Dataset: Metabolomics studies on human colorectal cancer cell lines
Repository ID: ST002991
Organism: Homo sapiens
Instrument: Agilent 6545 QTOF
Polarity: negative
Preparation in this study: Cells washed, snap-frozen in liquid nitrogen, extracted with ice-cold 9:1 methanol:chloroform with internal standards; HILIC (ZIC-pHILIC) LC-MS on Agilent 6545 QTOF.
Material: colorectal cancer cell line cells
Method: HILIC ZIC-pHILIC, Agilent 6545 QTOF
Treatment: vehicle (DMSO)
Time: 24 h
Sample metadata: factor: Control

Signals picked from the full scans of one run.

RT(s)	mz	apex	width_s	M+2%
125	342.025	1.2e4	8	-
126	417.072	1.5e6	5	3
126	435.084	2.7e5	8	5
126	234.004	1.9e5	10	-
126	234.023	1.1e5	9	-
126	329.092	9.1e4	5	-
126	373.082	8.6e4	5	-
126	190.014	8.3e4	10	-
126	416.089	8.1e4	6	-
126	434.100	7.0e4	7	-
126	252.034	6.6e4	15	-
126	326.030	6.4e4	8	-
126	616.065	6.1e4	6	-
126	433.066	5.5e4	7	-
126	146.025	5.3e4	11	-
126	389.077	5.3e4	5	-
126	799.132	4.9e4	5	-
126	373.103	4.7e4	5	-
126	190.031	4.4e4	10	-
126	329.113	4.1e4	5	-
126	817.145	3.8e4	7	-
126	326.050	3.6e4	8	-
126	391.095	3.6e4	5	-
126	708.094	3.5e4	5	-
126	634.076	3.5e4	6	-
126	508.063	2.6e4	6	-
126	717.102	2.6e4	3	-
126	146.040	2.5e4	11	-
126	347.103	2.2e4	8	-
126	608.105	2.1e4	4	-
126	138.020	2.0e4	7	-
126	516.570	1.9e4	5	-
126	372.099	1.9e4	5	-
126	451.078	1.8e4	9	-
126	599.098	1.7e4	5	-
126	233.020	1.7e4	13	-
126	652.088	1.6e4	6	-
126	599.152	1.6e4	5	-
126	507.563	1.6e4	6	-
126	726.106	1.5e4	6	-
126	1016.132	1.5e4	5	-
126	390.107	1.5e4	5	-
126	426.082	1.5e4	5	-
126	344.041	1.5e4	14	-
126	708.596	1.5e4	5	-
126	716.606	1.4e4	5	-
126	617.165	1.3e4	7	-
126	347.125	1.3e4	5	-
126	478.071	1.3e4	4	-
126	282.042	1.2e4	7	-
126	408.082	1.2e4	5	-
126	517.569	1.2e4	5	-
126	206.009	1.1e4	5	-
126	298.036	1.1e4	7	-
126	189.031	1.1e4	12	-
127	252.015	1.2e5	16	-
127	617.096	1.7e4	7	-
127	164.035	1.5e4	14	-
127	252.998	2.9e4	15	-
160	131.013	1.3e4	48	-
172	435.105	1.8e4	5	-
179	435.106	1.6e4	8	-
192	473.281	1.3e5	20	6
193	778.513	1.9e4	12	-
193	473.305	6.4e4	18	-
194	865.502	2.9e4	20	-
195	465.303	4.3e4	23	11
195	881.517	2.8e4	23	-
195	889.576	2.5e4	26	-
195	907.532	1.5e4	25	-
195	913.575	1.3e4	26	-
195	673.482	1.1e4	34	-
195	885.547	1.0e5	23	-
195	863.563	9.7e4	28	20
195	883.532	7.7e4	22	-
195	833.516	5.4e4	25	-
195	887.561	5.2e4	22	-
195	909.547	4.9e4	24	-
195	859.532	3.6e4	24	-
195	911.561	2.9e4	24	-
195	869.560	2.8e4	31	-
195	895.574	2.0e4	28	-
195	474.308	1.9e4	14	-
195	773.532	1.6e4	26	-
195	897.585	1.4e4	24	40
196	861.548	1.2e5	25	-
196	835.533	1.2e5	26	24
196	834.528	6.7e4	32	-
196	857.517	2.8e4	22	-
196	810.527	2.5e4	39	-
196	815.560	1.4e4	38	-
196	699.496	1.3e4	36	-
197	747.516	3.7e4	29	-
197	812.541	2.4e4	40	-
197	339.198	1.9e4	45	-
197	787.531	1.8e4	41	-
197	915.594	1.8e4	22	-
197	655.420	1.8e4	20	-
198	867.544	2.5e4	30	-
198	888.566	2.4e4	26	-
198	893.565	1.2e4	32	-
198	495.244	1.1e4	28	23
198	788.544	2.5e5	41	23
198	760.513	3.6e4	41	-
198	529.461	3.4e4	24	-
198	814.557	2.7e4	39	-
198	807.499	2.2e4	26	-
198	529.486	1.8e4	7	-
198	894.582	1.6e4	31	-
198	563.549	1.6e4	30	-
198	871.577	1.5e4	36	-
199	786.527	3.8e4	39	-
199	473.399	3.4e4	32	8
199	896.588	1.3e4	32	-
199	875.610	1.1e4	38	-
200	774.540	4.4e4	34	-
200	746.512	3.8e4	34	-
200	842.570	2.4e4	41	-
200	761.530	1.7e4	60	-
200	714.501	1.6e4	37	-
200	723.513	1.3e4	36	-
200	816.571	4.3e4	45	-
200	866.551	2.8e4	32	-
200	749.531	2.5e4	38	-
200	720.495	1.8e4	33	-
200	562.502	1.4e4	37	-
200	726.540	1.2e4	42	-
200	892.575	1.2e4	33	-
200	339.223	1.1e4	24	-
201	750.540	3.1e4	41	-
201	868.565	3.1e4	29	-
201	844.587	2.9e4	42	-
201	870.581	2.1e4	35	-
201	807.540	1.5e4	32	-
201	701.529	1.4e4	43	-
201	872.608	1.3e4	36	-
201	535.518	1.2e4	31	-
202	846.585	8.8e4	38	-
202	766.538	7.4e4	37	23
202	819.552	3.8e4	37	-
202	646.612	2.2e4	29	-
202	762.519	2.1e4	33	-
202	806.574	2.1e4	46	-
202	804.574	1.4e4	42	-
202	738.507	1.1e4	36	-
202	848.599	5.8e4	45	-
202	742.538	4.4e4	42	-
202	776.554	2.7e4	37	66
202	772.531	1.7e4	32	-
202	808.504	1.3e4	23	-
202	826.674	1.2e4	34	-
203	536.505	1.2e5	30	24
203	748.525	5.3e4	32	-
203	817.573	2.0e4	45	-
203	802.567	1.7e4	41	-
203	620.597	1.6e4	30	-
203	840.547	1.4e4	36	-
203	728.554	1.3e4	43	-
203	724.520	1.2e4	45	-
204	820.569	1.6e5	43	16
204	744.552	3.9e4	47	-
204	794.554	3.7e4	47	15
204	265.147	1.4e4	24	-
204	792.541	7.5e4	43	-
204	818.556	6.7e4	38	-
204	849.599	2.9e4	44	-
204	722.510	2.7e4	35	-
204	283.282	2.3e4	34	-
204	874.614	2.0e4	43	-
204	716.551	1.6e4	39	15
204	698.553	1.6e4	33	-
204	361.259	1.1e4	44	-
205	281.247	3.5e4	39	-
205	325.183	3.1e4	49	-
205	700.525	2.4e4	45	-
205	648.627	2.3e4	32	24
205	325.204	1.6e4	20	-
206	281.267	1.8e4	34	-
206	700.555	1.5e4	16	-
206	297.154	1.3e4	24	-
207	283.263	4.8e4	36	-
207	255.232	3.4e4	35	-
207	716.518	2.2e4	46	-
207	714.544	2.1e4	41	-
208	327.231	1.3e4	34	-
209	255.251	1.7e4	34	-
210	764.555	6.3e4	64	-
210	874.651	1.1e4	6	-
212	207.138	1.9e4	22	-
212	746.542	1.7e4	26	-
212	267.179	1.6e4	26	-
212	311.166	4.4e4	42	-
212	765.563	3.0e4	61	-
213	323.148	2.7e4	33	-
213	279.159	1.9e4	28	-
213	323.170	1.4e4	35	-
214	267.159	3.1e4	26	-
214	295.176	3.1e4	18	-
214	235.169	2.5e4	22	-
215	295.154	5.4e4	18	-
